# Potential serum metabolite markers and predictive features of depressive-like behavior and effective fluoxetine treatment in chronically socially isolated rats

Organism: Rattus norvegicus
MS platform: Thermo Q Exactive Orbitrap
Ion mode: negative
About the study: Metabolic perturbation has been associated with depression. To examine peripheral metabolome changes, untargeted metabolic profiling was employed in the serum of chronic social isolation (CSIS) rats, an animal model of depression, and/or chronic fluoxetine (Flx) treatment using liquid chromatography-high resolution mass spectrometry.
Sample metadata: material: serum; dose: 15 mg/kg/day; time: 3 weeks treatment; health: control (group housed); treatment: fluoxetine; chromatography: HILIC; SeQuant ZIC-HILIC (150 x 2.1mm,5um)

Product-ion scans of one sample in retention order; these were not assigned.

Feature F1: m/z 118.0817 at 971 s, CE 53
|Mass|intensity [%]|
|-----|-----|
|118.0813|100|
|69.0125|66|
|52.0898|65|

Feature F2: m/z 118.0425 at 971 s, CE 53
|Mass|intensity [%]|
|-----|-----|
|118.0426|100|
|86.0456|75|
|51.0489|61|

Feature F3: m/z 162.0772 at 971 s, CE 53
|Mass|intensity [%]|
|-----|-----|
|99.0543|100|
|144.0480|53|
|100.0575|46|
|99.0601|29|
|91.9761|28|
|72.0346|27|
|70.0419|22|

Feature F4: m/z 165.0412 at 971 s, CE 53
|Mass|intensity [%]|
|-----|-----|
|75.0090|100|
|132.9363|64|
|165.0407|58|
|126.0396|57|
|57.0163|50|

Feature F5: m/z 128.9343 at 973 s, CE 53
|Mass|intensity [%]|
|-----|-----|
|91.9753|100|
|84.9438|88|
|76.1188|82|
|92.6575|81|
|110.7962|70|
|74.1253|70|
|67.3725|67|
|71.4540|64|
|68.5765|60|
|69.8091|59|

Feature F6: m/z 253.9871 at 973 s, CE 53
|Mass|intensity [%]|
|-----|-----|
|147.4268|100|
|241.3578|100|
|55.2705|89|
|127.0333|87|
|128.0470|85|
|74.5923|75|

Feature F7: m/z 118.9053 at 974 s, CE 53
|Mass|intensity [%]|
|-----|-----|
|55.7602|100|
|83.6135|100|
|102.6521|97|
|67.1862|93|
|89.4226|93|
|91.2837|91|
|111.5076|89|
|58.5199|77|

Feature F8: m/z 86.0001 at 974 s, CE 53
|Mass|intensity [%]|
|-----|-----|
|86.0004|100|
|77.6408|74|
|71.9302|68|
|72.3072|68|
|70.6807|68|
|57.5644|64|
|55.2978|61|

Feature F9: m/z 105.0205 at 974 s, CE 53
|Mass|intensity [%]|
|-----|-----|
|60.7006|100|
|80.5894|98|
|101.9351|97|
|61.9464|94|
|59.0137|93|

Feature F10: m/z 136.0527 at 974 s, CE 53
|Mass|intensity [%]|
|-----|-----|
|103.1006|100|
|107.4961|72|
|90.3576|72|
|62.0534|58|
|60.8228|51|

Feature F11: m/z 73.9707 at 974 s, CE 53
|Mass|intensity [%]|
|-----|-----|
|63.1588|100|
|53.1438|83|

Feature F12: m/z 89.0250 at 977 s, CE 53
|Mass|intensity [%]|
|-----|-----|
|89.0250|100|
|71.0139|3|
|87.0094|2|

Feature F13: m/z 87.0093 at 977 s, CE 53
|Mass|intensity [%]|
|-----|-----|
|87.0095|100|
|61.4336|22|
|50.8256|21|
|60.1787|19|

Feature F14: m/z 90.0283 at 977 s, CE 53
|Mass|intensity [%]|
|-----|-----|
|90.0285|100|
|58.0127|4|
|70.1484|3|
|57.6641|3|

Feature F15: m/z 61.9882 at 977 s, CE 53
|Mass|intensity [%]|
|-----|-----|
|61.9883|100|

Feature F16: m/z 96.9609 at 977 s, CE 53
|Mass|intensity [%]|
|-----|-----|
|96.9611|100|
|79.9578|30|
|78.9595|5|
|57.3497|2|
|64.8368|2|

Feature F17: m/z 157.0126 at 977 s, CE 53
|Mass|intensity [%]|
|-----|-----|
|89.0249|100|
|104.0382|37|
|67.0665|35|
|53.9066|32|

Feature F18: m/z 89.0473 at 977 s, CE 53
|Mass|intensity [%]|
|-----|-----|
|71.0139|100|
|87.0094|85|

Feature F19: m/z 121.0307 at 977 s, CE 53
|Mass|intensity [%]|
|-----|-----|
|121.0308|100|
|72.5899|26|
|95.6047|25|
|78.9286|23|
|93.7067|22|
|115.8614|22|

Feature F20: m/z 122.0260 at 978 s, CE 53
|Mass|intensity [%]|
|-----|-----|
|122.0259|100|
|94.0307|89|
|51.9357|60|
|75.9059|43|
|53.0440|41|

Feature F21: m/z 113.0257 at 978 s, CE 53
|Mass|intensity [%]|
|-----|-----|
|68.9959|100|
|93.0361|23|
|80.9047|20|
|70.9609|20|
|82.0008|19|

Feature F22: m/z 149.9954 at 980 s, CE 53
|Mass|intensity [%]|
|-----|-----|
|149.9958|100|
|106.0058|71|
|112.8846|70|
|50.9551|53|

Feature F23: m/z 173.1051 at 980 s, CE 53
|Mass|intensity [%]|
|-----|-----|
|131.0840|100|
|154.9486|27|
|173.1053|9|
|99.8747|8|
|142.1132|7|
|119.1432|7|

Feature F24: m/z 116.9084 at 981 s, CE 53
|Mass|intensity [%]|
|-----|-----|
|99.9268|100|
|73.0297|56|
|86.0957|52|
|94.9150|50|

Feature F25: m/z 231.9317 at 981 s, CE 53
|Mass|intensity [%]|
|-----|-----|
|99.9268|100|
|87.0083|62|
|87.0636|53|
|131.1217|51|
|51.9292|41|

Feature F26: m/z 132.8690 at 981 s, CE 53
|Mass|intensity [%]|
|-----|-----|
|132.8692|100|
|91.9746|51|
|59.9434|43|
|60.9372|33|

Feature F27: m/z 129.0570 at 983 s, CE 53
|Mass|intensity [%]|
|-----|-----|
|84.9436|100|
|81.0810|49|
|68.4873|49|
|64.4962|44|
|106.7745|44|

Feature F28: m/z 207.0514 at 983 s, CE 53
|Mass|intensity [%]|
|-----|-----|
|161.0462|100|
|126.2765|77|
|105.7882|76|
|52.3746|74|
|98.2913|73|
|76.7956|71|

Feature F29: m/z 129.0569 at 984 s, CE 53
|Mass|intensity [%]|
|-----|-----|
|85.0668|100|
|62.3735|65|
|59.7630|64|
|57.2626|62|
|77.5072|61|
|58.8739|55|

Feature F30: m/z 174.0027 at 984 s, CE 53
|Mass|intensity [%]|
|-----|-----|
|61.9883|100|
|132.0875|33|
|131.0839|14|
|99.9269|7|
|125.0924|6|

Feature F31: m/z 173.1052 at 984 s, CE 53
|Mass|intensity [%]|
|-----|-----|
|61.9883|100|
|132.0876|32|
|131.0840|12|
|163.7834|5|
|86.6305|5|
|119.7782|5|
|129.7165|5|
|73.6782|5|
|53.2536|5|
|64.5739|5|
|50.5981|4|

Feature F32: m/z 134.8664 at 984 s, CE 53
|Mass|intensity [%]|
|-----|-----|
|134.8669|100|
|75.0093|40|
|109.0018|39|
|61.9496|28|

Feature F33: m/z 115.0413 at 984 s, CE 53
|Mass|intensity [%]|
|-----|-----|
|87.9204|100|
|94.9605|92|
|78.0615|89|
|51.0785|82|

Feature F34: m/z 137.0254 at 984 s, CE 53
|Mass|intensity [%]|
|-----|-----|
|93.0353|100|
|65.4521|23|
|99.8056|22|
|72.7089|16|
|51.4505|14|
|58.7041|14|

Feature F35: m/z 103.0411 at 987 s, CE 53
|Mass|intensity [%]|
|-----|-----|
|103.0413|100|
|73.0297|96|
|59.0137|84|
|57.0345|74|
|85.9555|32|

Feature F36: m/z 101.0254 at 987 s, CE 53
|Mass|intensity [%]|
|-----|-----|
|73.0299|100|
|59.0136|74|
|67.5085|67|
|65.2285|57|
|54.3553|51|
|53.2390|51|

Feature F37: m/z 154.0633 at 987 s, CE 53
|Mass|intensity [%]|
|-----|-----|
|114.0576|100|
|57.9755|49|
|54.0242|44|
|65.9699|42|

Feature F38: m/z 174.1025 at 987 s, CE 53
|Mass|intensity [%]|
|-----|-----|
|132.0877|100|
|131.0838|39|
|61.9883|21|

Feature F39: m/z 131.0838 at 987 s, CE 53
|Mass|intensity [%]|
|-----|-----|
|110.0284|100|
|114.5213|89|
|61.0338|88|
|52.3713|82|
|107.8480|81|
|62.2732|76|
|63.5961|75|
|71.8263|75|
|74.4093|70|

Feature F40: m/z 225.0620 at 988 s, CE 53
|Mass|intensity [%]|
|-----|-----|
|91.9750|100|
|98.6134|52|
|194.7309|52|
|159.5451|50|
|109.1730|50|
|74.9053|47|
|85.6906|46|
|61.0694|46|
|117.6419|44|
|61.7184|42|

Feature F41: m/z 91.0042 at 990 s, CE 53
|Mass|intensity [%]|
|-----|-----|
|71.7473|100|
|57.7834|90|
|51.7293|89|

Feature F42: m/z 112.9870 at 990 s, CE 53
|Mass|intensity [%]|
|-----|-----|
|68.9957|100|
|96.3440|38|
|77.0665|36|
|76.7602|33|
|87.5230|29|
|85.6898|29|
|79.6279|28|
|78.1684|28|

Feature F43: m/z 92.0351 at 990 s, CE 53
|Mass|intensity [%]|
|-----|-----|
|92.0350|100|
|52.9536|11|

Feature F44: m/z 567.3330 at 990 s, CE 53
|Mass|intensity [%]|
|-----|-----|
|131.0840|100|
|398.2589|35|
|105.8452|31|
|105.1019|31|
|173.1051|30|
|51.0336|24|

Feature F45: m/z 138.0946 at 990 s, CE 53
|Mass|intensity [%]|
|-----|-----|
|138.0948|100|
|106.9854|20|
|91.9751|20|
|73.9543|18|

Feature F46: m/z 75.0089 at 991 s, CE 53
|Mass|intensity [%]|
|-----|-----|
|75.0089|100|
|56.4670|7|

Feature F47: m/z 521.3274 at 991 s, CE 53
|Mass|intensity [%]|
|-----|-----|
|131.0839|100|
|173.1056|25|
|347.2159|21|
|91.9745|19|
|359.0582|16|
|481.9724|12|
|295.9675|12|

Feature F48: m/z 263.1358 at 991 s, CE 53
|Mass|intensity [%]|
|-----|-----|
|91.9741|100|
|198.4879|80|
|61.7251|71|
|112.9491|70|
|112.7417|67|
|80.2304|62|
|82.3397|62|
|71.4586|62|
|90.6294|60|
|58.1855|58|
|51.5916|53|

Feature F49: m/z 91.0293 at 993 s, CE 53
|Mass|intensity [%]|
|-----|-----|
|91.0295|100|
|85.2270|25|
|88.4622|25|
|89.5164|23|
|67.0080|23|

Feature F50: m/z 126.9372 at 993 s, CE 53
|Mass|intensity [%]|
|-----|-----|
|82.9463|100|
|109.1028|65|
|83.0509|54|
|65.0786|54|

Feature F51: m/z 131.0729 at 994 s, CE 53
|Mass|intensity [%]|
|-----|-----|
|85.0663|100|
|83.0617|56|

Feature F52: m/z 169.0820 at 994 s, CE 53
|Mass|intensity [%]|
|-----|-----|
|169.0828|100|
|152.0565|48|
|126.9993|46|
|108.8878|37|

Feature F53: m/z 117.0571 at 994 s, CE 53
|Mass|intensity [%]|
|-----|-----|
|117.0573|100|
|91.9747|95|
|99.9266|71|
|77.0342|45|
|78.0346|42|

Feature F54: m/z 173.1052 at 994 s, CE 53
|Mass|intensity [%]|
|-----|-----|
|133.0888|100|
|118.9677|60|
|146.9619|50|
|90.9722|35|
|147.0354|29|

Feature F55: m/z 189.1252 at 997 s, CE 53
|Mass|intensity [%]|
|-----|-----|
|189.1255|100|
|136.7796|13|
|131.0418|13|
|127.9167|12|
|90.7131|12|
|60.5287|11|

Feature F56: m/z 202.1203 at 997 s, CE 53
|Mass|intensity [%]|
|-----|-----|
|202.1202|100|
|145.0995|31|
|175.0826|26|
|109.0764|26|
|58.9257|20|

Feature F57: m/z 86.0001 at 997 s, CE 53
|Mass|intensity [%]|
|-----|-----|
|86.0002|100|
|83.4011|69|
|75.7579|64|

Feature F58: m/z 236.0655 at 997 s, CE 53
|Mass|intensity [%]|
|-----|-----|
|168.0791|100|
|151.0523|68|
|200.8351|37|
|50.0205|28|

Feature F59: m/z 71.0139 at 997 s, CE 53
|Mass|intensity [%]|
|-----|-----|
|71.0140|100|
|52.3866|36|

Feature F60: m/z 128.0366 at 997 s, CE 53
|Mass|intensity [%]|
|-----|-----|
|128.0363|100|
|91.9738|78|
|67.9038|54|
|51.8596|41|

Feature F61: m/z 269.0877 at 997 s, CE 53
|Mass|intensity [%]|
|-----|-----|
|89.0251|100|
|263.4192|97|
|153.7376|91|
|146.8060|84|
|75.4196|81|
|69.4728|77|
|100.9601|73|
|66.6505|69|
|52.7954|68|

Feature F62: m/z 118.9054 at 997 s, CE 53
|Mass|intensity [%]|
|-----|-----|
|74.3559|100|
|94.9594|97|
|53.1379|85|
|60.8440|83|
|50.7874|74|

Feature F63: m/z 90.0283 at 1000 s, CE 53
|Mass|intensity [%]|
|-----|-----|
|90.0285|100|
|57.3762|5|
|62.7403|4|
|75.6397|4|

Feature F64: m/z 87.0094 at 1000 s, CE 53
|Mass|intensity [%]|
|-----|-----|
|87.0094|100|
|75.4329|20|
|65.1253|19|
|60.5011|19|
|54.6006|18|

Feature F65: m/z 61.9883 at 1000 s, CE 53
|Mass|intensity [%]|
|-----|-----|
|61.9883|100|

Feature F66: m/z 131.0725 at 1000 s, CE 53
|Mass|intensity [%]|
|-----|-----|
|85.0664|100|
|131.0745|67|
|52.9353|38|

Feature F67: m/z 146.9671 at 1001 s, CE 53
|Mass|intensity [%]|
|-----|-----|
|61.9882|100|
|102.9500|18|
|91.9743|15|
|113.0407|14|

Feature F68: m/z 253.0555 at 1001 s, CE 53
|Mass|intensity [%]|
|-----|-----|
|61.9883|100|
|168.0798|14|
|179.6718|13|
|125.7825|12|
|177.1173|11|
|59.8606|11|
|81.4954|11|
|86.8459|11|
|89.6026|10|
|110.6615|10|
|62.2688|10|
|56.2012|9|

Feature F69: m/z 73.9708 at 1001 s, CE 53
|Mass|intensity [%]|
|-----|-----|
|70.6805|100|
|51.0578|94|
|62.4669|92|
|52.6993|91|
|61.2584|89|
|50.5825|88|
|69.8363|84|

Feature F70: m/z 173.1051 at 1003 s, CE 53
|Mass|intensity [%]|
|-----|-----|
|131.0838|100|
|154.9493|10|
|110.9614|4|
|161.8290|4|

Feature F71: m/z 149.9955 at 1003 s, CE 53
|Mass|intensity [%]|
|-----|-----|
|91.9751|100|
|131.5346|82|
|118.3959|82|
|142.2596|77|
|69.7306|76|
|109.2520|75|
|75.8374|75|
|62.1636|71|
|65.1297|68|
|68.8136|64|

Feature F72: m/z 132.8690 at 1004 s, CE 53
|Mass|intensity [%]|
|-----|-----|
|132.8695|100|
|75.8390|24|
|89.7574|21|
|100.9207|20|
|107.9863|20|
|50.6166|15|

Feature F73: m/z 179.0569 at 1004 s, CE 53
|Mass|intensity [%]|
|-----|-----|
|106.4223|100|
|174.9187|99|
|116.7177|90|
|111.2712|88|
|95.8837|87|
|53.3410|86|
|77.7584|85|
|68.9600|80|
|50.2462|71|
|56.4999|71|

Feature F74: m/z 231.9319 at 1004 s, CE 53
|Mass|intensity [%]|
|-----|-----|
|66.0122|100|
|120.3885|98|
|160.1359|98|
|125.4684|96|
|66.8439|95|
|51.5137|72|
